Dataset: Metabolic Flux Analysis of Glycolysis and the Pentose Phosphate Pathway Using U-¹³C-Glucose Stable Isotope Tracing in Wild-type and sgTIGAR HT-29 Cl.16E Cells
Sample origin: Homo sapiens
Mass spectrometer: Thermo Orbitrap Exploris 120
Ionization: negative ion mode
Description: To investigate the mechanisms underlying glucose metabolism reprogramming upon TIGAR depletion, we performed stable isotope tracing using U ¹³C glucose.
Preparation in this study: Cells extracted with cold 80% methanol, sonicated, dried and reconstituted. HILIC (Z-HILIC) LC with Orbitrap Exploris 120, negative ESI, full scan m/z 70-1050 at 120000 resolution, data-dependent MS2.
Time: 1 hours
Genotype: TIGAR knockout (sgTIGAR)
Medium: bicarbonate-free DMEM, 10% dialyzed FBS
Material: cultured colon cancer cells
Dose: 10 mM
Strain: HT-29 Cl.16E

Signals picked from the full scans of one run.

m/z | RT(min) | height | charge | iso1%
364.9788 | 4.25 | 7.0e5 | - | -
800.0493 | 4.26 | 1.2e6 | - | -
633.0697 | 4.26 | 1.9e6 | - | -
469.0513 | 4.26 | 1.5e6 | - | -
223.0272 | 4.26 | 1.1e6 | - | -
850.0233 | 4.26 | 9.3e5 | - | -
634.0213 | 4.26 | 9.1e5 | - | -
387.0037 | 4.26 | 8.8e5 | - | -
124.0016 | 4.26 | 8.1e5 | - | -
76.2561 | 4.26 | 7.5e5 | - | -
403.0003 | 4.27 | 8.6e5 | - | -
895.0184 | 4.27 | 7.9e5 | - | -
365.0311 | 4.27 | 7.4e5 | - | -
70.4491 | 4.27 | 1.9e6 | - | -
1043.5515 | 4.27 | 1.5e6 | - | -
862.0043 | 4.27 | 8.3e5 | - | -
472.0372 | 4.28 | 9.3e5 | - | -
732.0157 | 4.28 | 5.0e5 | - | -
932.5280 | 4.28 | 1.2e6 | - | -
223.0126 | 4.28 | 1.0e6 | - | -
891.5266 | 4.29 | 8.5e5 | - | -
977.0208 | 4.29 | 5.3e5 | - | -
964.0556 | 4.29 | 6.7e5 | - | -
282.9758 | 4.29 | 5.2e5 | - | -
682.0336 | 4.30 | 1.7e6 | - | -
354.0215 | 4.30 | 1.6e6 | - | -
904.0087 | 4.30 | 1.5e6 | - | -
944.0070 | 4.30 | 1.2e6 | - | -
305.0066 | 4.30 | 7.7e5 | - | -
99.0064 | 4.30 | 7.6e5 | - | -
305.0382 | 4.31 | 8.2e5 | - | -
634.0212 | 4.31 | 5.7e5 | - | -
436.0247 | 4.31 | 1.5e6 | - | -
518.0276 | 4.31 | 1.4e6 | - | -
933.0290 | 4.31 | 8.8e5 | - | -
190.0155 | 4.32 | 1.4e6 | - | -
272.0187 | 4.32 | 7.6e5 | - | -
606.8099 | 4.32 | 7.5e5 | - | -
987.0135 | 4.32 | 7.1e5 | - | -
365.0312 | 4.32 | 4.2e5 | - | -
764.0367 | 4.32 | 1.3e6 | - | -
469.0071 | 4.32 | 1.1e6 | - | -
905.0105 | 4.32 | 5.1e5 | - | -
823.0079 | 4.33 | 5.2e5 | - | -
141.0089 | 4.33 | 4.3e5 | - | -
509.0216 | 4.33 | 1.8e6 | - | -
813.0155 | 4.33 | 1.6e6 | - | -
306.0207 | 4.34 | 4.8e5 | - | -
657.9999 | 4.34 | 1.3e6 | - | -
862.0038 | 4.34 | 1.3e6 | - | -
91.0504 | 4.34 | 8.7e5 | - | -
554.0068 | 4.34 | 7.3e5 | - | -
410.9873 | 4.34 | 1.5e6 | - | -
427.0187 | 4.34 | 1.2e6 | - | -
591.0245 | 4.34 | 9.5e5 | - | -
1015.0319 | 4.34 | 7.4e5 | - | -
862.5043 | 4.34 | 5.8e5 | - | -
568.0093 | 4.34 | 4.3e5 | - | -
492.9903 | 4.35 | 1.7e6 | - | -
850.0230 | 4.35 | 8.8e5 | 2 | 104
985.5099 | 4.35 | 8.5e5 | - | -
447.0349 | 4.35 | 8.2e5 | - | -
209.0043 | 4.35 | 3.5e5 | - | -
387.0133 | 4.35 | 8.5e5 | - | -
241.0929 | 4.35 | 5.3e5 | - | -
130.0874 | 4.35 | 5.0e5 | - | -
124.0074 | 4.35 | 3.7e5 | - | -
814.0188 | 4.35 | 2.8e5 | - | -
780.0008 | 4.36 | 7.2e5 | - | -
974.0305 | 4.36 | 6.5e5 | - | -
529.0377 | 4.36 | 4.4e5 | - | -
716.0627 | 4.36 | 3.6e5 | - | -
82.0035 | 4.36 | 3.1e5 | - | -
345.0154 | 4.36 | 1.4e6 | - | -
485.0032 | 4.36 | 1.0e6 | - | -
263.0125 | 4.36 | 8.2e5 | - | -
956.4885 | 4.36 | 3.7e5 | - | -
201.0575 | 4.36 | 3.5e5 | - | -
822.0061 | 4.37 | 1.4e6 | - | -
74.0247 | 4.37 | 9.0e5 | - | -
390.0005 | 4.37 | 7.6e5 | - | -
283.0285 | 4.37 | 6.8e5 | - | -
891.5260 | 4.37 | 5.2e5 | - | -
342.1123 | 4.37 | 4.9e5 | - | -
328.9844 | 4.37 | 4.8e5 | - | -
305.0074 | 4.37 | 4.0e5 | - | -
821.5037 | 4.37 | 4.9e5 | - | -
987.0136 | 4.37 | 3.4e5 | - | -
945.0103 | 4.37 | 3.4e5 | - | -
73.0000 | 4.37 | 1.9e5 | - | -
1026.0098 | 4.38 | 9.5e5 | 1 | 39
423.1121 | 4.38 | 8.6e5 | - | -
306.0205 | 4.38 | 2.4e5 | - | -
833.4852 | 4.38 | 5.3e5 | - | -
915.4872 | 4.38 | 3.5e5 | - | -
918.9793 | 4.38 | 3.4e5 | - | -
82.1116 | 4.38 | 2.2e5 | - | -
944.5084 | 4.39 | 7.5e5 | - | -
873.9846 | 4.39 | 6.5e5 | 2 | 64
862.5054 | 4.39 | 6.0e5 | - | -
903.5072 | 4.39 | 5.2e5 | - | -
780.5021 | 4.39 | 3.7e5 | - | -
863.0069 | 4.39 | 2.3e5 | - | -
410.0478 | 4.39 | 4.8e5 | - | -
792.4831 | 4.39 | 3.9e5 | - | -
305.0788 | 4.39 | 2.6e5 | - | -
641.0910 | 4.39 | 2.4e5 | - | -
124.0074 | 4.39 | 2.3e5 | - | -
733.0125 | 4.39 | 2.1e5 | - | -
996.9884 | 4.39 | 6.0e5 | - | -
223.0275 | 4.39 | 5.5e5 | - | -
668.9772 | 4.39 | 2.6e5 | - | -
783.0254 | 4.39 | 2.4e5 | - | -
510.0250 | 4.39 | 2.1e5 | - | -
1008.9694 | 4.40 | 8.0e5 | - | -
914.9867 | 4.40 | 7.4e5 | - | -
89.0244 | 4.40 | 6.2e5 | - | -
1037.9897 | 4.40 | 5.1e5 | - | -
149.0455 | 4.40 | 3.1e5 | - | -
1000.9821 | 4.40 | 2.9e5 | - | -
710.4807 | 4.40 | 1.8e5 | - | -
569.0050 | 4.40 | 1.8e5 | - | -
926.9667 | 4.40 | 7.2e5 | - | -
492.0509 | 4.40 | 6.9e5 | - | -
134.0472 | 4.40 | 3.4e5 | - | -
202.0263 | 4.40 | 3.2e5 | - | -
116.0717 | 4.40 | 2.7e5 | - | -
143.0215 | 4.41 | 1.6e6 | - | -
74.0247 | 4.41 | 5.7e5 | - | -
1038.4918 | 4.41 | 2.3e5 | - | -
611.0724 | 4.41 | 2.0e5 | - | -
76.2561 | 4.41 | 1.9e5 | - | -
955.9874 | 4.41 | 4.3e5 | - | -
709.9784 | 4.41 | 4.2e5 | - | -
840.9706 | 4.41 | 2.7e5 | - | -
328.0450 | 4.41 | 2.7e5 | - | -
141.0205 | 4.42 | 1.0e6 | - | -
920.5471 | 4.42 | 1.8e5 | - | -
574.0538 | 4.42 | 5.8e5 | - | -
902.0656 | 4.42 | 2.2e5 | - | -
791.9817 | 4.43 | 6.7e5 | - | -
217.0030 | 4.43 | 5.3e5 | - | -
223.0129 | 4.43 | 2.8e5 | - | -
881.9723 | 4.43 | 2.7e5 | - | -
693.0757 | 4.43 | 2.0e5 | - | -
164.0387 | 4.43 | 1.8e6 | - | -
201.0255 | 4.43 | 1.3e6 | 1 | 10
832.9833 | 4.43 | 7.3e5 | - | -
750.9803 | 4.43 | 6.6e5 | 1 | 25
885.9653 | 4.43 | 3.5e5 | 2 | 110
387.0132 | 4.43 | 2.7e5 | - | -
844.9637 | 4.43 | 6.3e5 | - | -
738.0600 | 4.43 | 5.7e5 | - | -
74.0247 | 4.43 | 4.5e5 | - | -
636.0098 | 4.43 | 4.1e5 | - | -
614.9860 | 4.43 | 2.7e5 | - | -
979.9487 | 4.43 | 2.4e5 | - | -
100.0404 | 4.43 | 2.3e5 | - | -
751.4817 | 4.43 | 2.3e5 | 2 | 74
950.9276 | 4.43 | 1.9e5 | - | -
1009.9732 | 4.43 | 1.9e5 | - | -
656.0571 | 4.44 | 6.1e5 | 1 | 28
967.9681 | 4.44 | 4.3e5 | 2 | 63
114.0561 | 4.44 | 3.9e5 | - | -
320.9970 | 4.44 | 3.4e5 | - | -
836.9765 | 4.44 | 3.3e5 | - | -
800.0158 | 4.44 | 3.1e5 | - | -
1021.4519 | 4.44 | 2.0e5 | - | -
845.4655 | 4.44 | 1.9e5 | - | -
112.9225 | 4.44 | 1.9e5 | - | -
938.9476 | 4.44 | 3.2e5 | - | -
922.9734 | 4.44 | 2.7e5 | - | -
651.0096 | 4.44 | 2.5e5 | - | -
898.4472 | 4.44 | 2.5e5 | - | -
1028.9383 | 4.44 | 2.2e5 | - | -
718.0129 | 4.45 | 3.9e5 | - | -
799.9689 | 4.45 | 2.8e5 | - | -
165.0405 | 4.45 | 3.1e5 | - | -
1020.9503 | 4.45 | 2.4e5 | - | -
927.4677 | 4.45 | 2.0e5 | - | -
200.0540 | 4.46 | 1.6e6 | - | -
472.0036 | 4.46 | 4.8e5 | - | -
307.9976 | 4.46 | 5.9e5 | - | -
225.9945 | 4.46 | 5.7e5 | - | -
74.0247 | 4.46 | 5.2e5 | - | -
143.9914 | 4.47 | 1.7e6 | - | -
249.0162 | 4.47 | 5.8e5 | - | -
754.9736 | 4.47 | 3.9e5 | 1 | 22
590.9676 | 4.47 | 2.5e5 | - | -
335.1476 | 4.47 | 2.1e5 | - | -
762.9608 | 4.47 | 3.6e5 | - | -
672.9705 | 4.47 | 3.6e5 | 1 | 22
942.9401 | 4.47 | 1.9e5 | - | -
1032.9308 | 4.48 | 2.4e5 | 1 | 28
305.0142 | 4.48 | 1.8e5 | - | -
803.9622 | 4.48 | 3.8e5 | - | -
696.9890 | 4.48 | 2.8e5 | - | -
860.9950 | 4.48 | 2.0e5 | - | -
112.0517 | 4.49 | 5.3e5 | - | -
223.0282 | 4.49 | 5.2e5 | - | -
